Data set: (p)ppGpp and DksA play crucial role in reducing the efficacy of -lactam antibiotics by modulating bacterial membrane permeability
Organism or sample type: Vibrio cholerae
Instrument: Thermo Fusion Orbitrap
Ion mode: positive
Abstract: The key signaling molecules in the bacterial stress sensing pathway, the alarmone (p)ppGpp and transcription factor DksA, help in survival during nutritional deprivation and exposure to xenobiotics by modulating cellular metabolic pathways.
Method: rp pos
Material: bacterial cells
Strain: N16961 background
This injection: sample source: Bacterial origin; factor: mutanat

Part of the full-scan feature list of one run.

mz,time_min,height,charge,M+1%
278.233,1.28,6.0e3,-,-
158.003,1.28,5.0e3,-,-
433.204,1.31,2.4e4,-,-
286.090,1.31,1.8e4,-,-
166.053,1.31,1.6e4,-,-
303.166,1.31,1.3e4,-,-
221.059,1.31,1.2e4,-,-
455.186,1.31,7.1e3,-,-
276.108,1.31,7.0e3,-,-
135.028,1.31,5.3e3,-,-
133.035,1.31,5.2e3,-,-
225.196,1.31,4.8e3,-,-
236.077,1.31,4.8e3,-,-
149.012,1.31,4.0e3,-,-
640.045,1.31,3.9e3,-,-
172.040,1.34,2.1e4,-,-
148.043,1.34,1.4e4,-,-
183.102,1.34,9.2e3,-,-
225.221,1.34,8.8e3,-,-
199.108,1.34,8.8e3,-,-
141.091,1.34,7.7e3,-,-
424.309,1.34,6.7e3,-,-
289.151,1.34,6.6e3,-,-
264.108,1.34,6.5e3,-,-
269.161,1.34,4.4e3,-,-
394.347,1.34,4.4e3,-,-
392.288,1.34,4.2e3,-,-
241.253,1.34,3.8e3,-,-
680.110,1.37,3.0e4,1,18
168.066,1.37,2.3e4,-,-
145.134,1.37,2.2e4,-,-
207.080,1.37,1.0e4,-,-
384.275,1.37,7.5e3,-,-
221.084,1.37,6.7e3,-,-
197.117,1.37,3.4e3,-,-
398.290,1.40,1.1e4,-,-
223.160,1.40,6.6e3,-,-
225.183,1.40,4.7e3,-,-
111.023,1.43,2.3e4,-,-
702.092,1.43,1.1e4,-,-
187.169,1.43,4.4e3,-,-
129.066,1.43,3.8e3,-,-
220.082,1.46,3.2e4,-,-
299.126,1.46,6.7e3,-,-
194.162,1.46,4.7e3,-,-
408.029,1.46,4.6e3,-,-
199.133,1.46,4.5e3,-,-
165.127,1.46,4.4e3,-,-
206.198,1.46,3.3e3,-,-
113.019,1.46,3.0e3,-,-
376.260,1.49,6.2e3,-,-
201.149,1.49,5.7e3,-,-
226.159,1.49,4.3e3,-,-
241.180,1.49,3.8e3,-,-
434.208,1.49,3.8e3,-,-
236.998,1.52,1.3e4,-,-
431.068,1.52,5.1e3,-,-
261.009,1.52,5.0e3,-,-
216.131,1.52,4.1e3,-,-
151.975,1.52,3.6e3,-,-
153.055,1.52,3.1e3,-,-
123.055,1.55,2.0e4,-,-
127.039,1.55,1.5e4,-,-
267.132,1.55,8.5e3,-,-
205.071,1.58,3.0e4,-,-
240.108,1.58,1.9e4,-,-
205.118,1.58,1.5e4,-,-
147.029,1.58,1.3e4,-,-
261.037,1.58,1.3e4,-,-
141.091,1.58,1.0e4,-,-
193.034,1.58,8.3e3,-,-
139.003,1.58,7.5e3,-,-
307.034,1.58,6.4e3,-,-
157.013,1.58,6.2e3,-,-
238.153,1.58,6.1e3,-,-
330.991,1.58,4.6e3,-,-
218.220,1.58,4.5e3,-,-
520.139,1.58,4.3e3,-,-
139.039,1.58,4.1e3,-,-
237.185,1.58,3.9e3,-,-
206.067,1.58,3.1e3,-,-
280.097,1.58,3.1e3,-,-
165.091,1.61,4.1e4,-,-
210.061,1.61,3.3e4,-,-
129.018,1.61,1.8e4,-,-
175.024,1.61,1.4e4,-,-
276.987,1.61,1.4e4,-,-
187.060,1.61,1.4e4,-,-
262.998,1.61,7.3e3,-,-
407.044,1.61,7.3e3,-,-
277.249,1.61,7.0e3,-,-
216.210,1.61,4.3e3,-,-
107.001,1.61,4.1e3,-,-
247.129,1.64,3.0e4,-,-
217.168,1.64,2.2e4,-,-
249.185,1.64,1.6e4,-,-
130.965,1.64,1.3e4,-,-
187.108,1.64,9.1e3,-,-
291.951,1.64,7.3e3,-,-
137.060,1.64,5.5e3,-,-
174.128,1.64,5.3e3,-,-
431.086,1.64,4.3e3,-,-
255.196,1.64,4.0e3,-,-
381.102,1.67,1.8e4,-,-
234.097,1.67,8.5e3,-,-
183.101,1.67,7.9e3,-,-
224.114,1.67,4.2e3,-,-
285.243,1.67,3.9e3,-,-
181.071,1.67,3.7e3,-,-
236.209,1.67,3.5e3,-,-
206.102,1.67,3.3e3,-,-
217.159,1.67,3.0e3,-,-
433.279,1.70,1.5e4,-,-
311.040,1.70,9.8e3,-,-
181.010,1.70,7.2e3,-,-
375.102,1.70,4.7e3,-,-
160.025,1.70,4.4e3,-,-
83.049,1.70,4.2e3,-,-
251.237,1.70,3.2e3,-,-
105.070,1.70,2.9e3,-,-
175.002,1.73,3.5e4,-,-
138.043,1.73,2.6e4,-,-
266.089,1.73,8.0e3,-,-
220.998,1.73,7.8e3,-,-
274.081,1.73,7.3e3,-,-
281.248,1.73,6.1e3,-,-
411.297,1.73,5.7e3,-,-
359.316,1.73,4.9e3,-,-
148.976,1.76,3.0e4,-,-
246.145,1.76,2.2e4,-,-
97.101,1.76,1.9e4,-,-
296.063,1.76,9.7e3,-,-
419.263,1.76,8.2e3,-,-
250.130,1.76,5.8e3,-,-
298.115,1.76,5.8e3,-,-
175.133,1.76,5.1e3,-,-
193.121,1.76,4.6e3,-,-
174.076,1.76,4.3e3,-,-
103.039,1.76,4.2e3,-,-
113.023,1.76,4.2e3,-,-
276.155,1.76,3.9e3,-,-
180.088,1.79,2.0e4,-,-
130.965,1.79,1.3e4,-,-
163.062,1.79,1.0e4,-,-
224.078,1.79,9.7e3,-,-
155.082,1.79,9.1e3,-,-
183.101,1.79,8.3e3,-,-
389.215,1.79,6.8e3,-,-
167.972,1.79,5.5e3,-,-
232.013,1.79,5.3e3,-,-
165.091,1.81,4.0e4,-,-
152.032,1.81,3.6e4,-,-
373.081,1.81,5.2e3,-,-
179.106,1.81,4.8e3,-,-
90.063,1.81,3.1e3,-,-
136.953,1.84,1.0e4,-,-
185.128,1.84,7.6e3,-,-
171.101,1.84,5.9e3,-,-
430.089,1.84,5.6e3,-,-
290.135,1.84,5.4e3,-,-
116.107,1.84,5.3e3,-,-
187.096,1.84,4.5e3,-,-
115.050,1.84,4.2e3,-,-
86.105,1.84,4.2e3,-,-
205.122,1.84,3.2e3,-,-
245.113,1.87,4.6e4,1,13
162.058,1.87,2.7e4,-,-
233.113,1.87,1.0e4,-,-
90.948,1.87,8.1e3,-,-
132.998,1.87,7.5e3,-,-
211.133,1.87,5.6e3,-,-
594.158,1.87,4.4e3,-,-
313.214,1.87,4.3e3,-,-
179.179,1.87,4.1e3,-,-
153.054,1.87,3.9e3,-,-
163.039,1.87,3.0e3,-,-
165.091,1.90,4.3e4,-,-
184.058,1.90,1.2e4,-,-
141.091,1.90,8.7e3,-,-
227.938,1.90,7.5e3,-,-
272.267,1.90,7.5e3,-,-
218.220,1.90,5.8e3,-,-
199.133,1.90,4.8e3,-,-
270.251,1.90,4.3e3,-,-
239.149,1.90,4.1e3,-,-
177.007,1.90,3.4e3,-,-
256.160,1.90,3.0e3,-,-
383.168,1.90,2.7e3,-,-
148.976,1.93,3.4e4,-,-
122.068,1.93,8.0e3,-,-
91.039,1.93,7.5e3,-,-
333.079,1.93,6.6e3,-,-
332.145,1.93,6.6e3,-,-
208.064,1.93,6.1e3,-,-
310.260,1.93,5.1e3,-,-
159.102,1.93,5.0e3,-,-
129.055,1.93,5.0e3,-,-
258.145,1.93,4.5e3,-,-
278.183,1.93,4.4e3,-,-
175.111,1.93,3.2e3,-,-
